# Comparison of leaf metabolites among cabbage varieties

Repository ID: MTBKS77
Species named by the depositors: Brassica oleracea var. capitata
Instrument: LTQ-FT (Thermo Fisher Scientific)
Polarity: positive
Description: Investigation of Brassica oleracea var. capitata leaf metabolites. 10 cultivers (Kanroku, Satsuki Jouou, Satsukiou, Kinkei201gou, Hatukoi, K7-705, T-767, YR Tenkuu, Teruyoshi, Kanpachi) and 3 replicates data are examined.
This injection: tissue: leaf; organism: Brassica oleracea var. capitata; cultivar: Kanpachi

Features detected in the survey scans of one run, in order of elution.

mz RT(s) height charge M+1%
1080.554 118 1.2e4 - -
1123.507 118 3.8e3 - -
309.985 122 5.2e3 - -
235.179 126 4.0e4 - -
811.400 126 3.9e4 - -
378.029 126 7.6e3 - -
1114.523 126 4.6e3 - -
267.955 126 2.4e3 - -
1218.611 126 2.4e3 - -
821.370 127 2.0e3 - -
309.005 129 4.6e4 - -
822.412 131 6.0e3 - -
1123.720 132 1.8e4 - -
1361.828 132 3.1e3 - -
818.455 132 2.5e3 - -
818.400 134 8.7e3 - -
1122.551 134 3.8e3 2 93
834.868 134 2.8e3 - -
1360.767 135 3.7e4 - -
812.423 135 2.2e4 - -
309.986 135 1.2e4 - -
810.477 135 7.2e3 3 88
1126.051 135 7.1e3 2 75
1217.520 135 7.0e3 - -
829.892 135 5.3e3 - -
1362.217 135 5.0e3 - -
818.377 135 4.5e3 2 119
811.841 135 3.8e3 - -
1218.471 135 3.2e3 - -
376.021 135 2.7e3 - -
810.339 137 4.2e4 1 36
311.999 137 2.0e4 - -
269.948 137 1.5e4 - -
313.992 137 1.5e4 - -
626.280 137 1.4e4 - -
1124.723 137 1.4e4 - -
657.267 137 1.2e4 - -
1218.523 137 1.1e4 - -
811.459 137 1.1e4 - -
609.219 137 1.0e4 - -
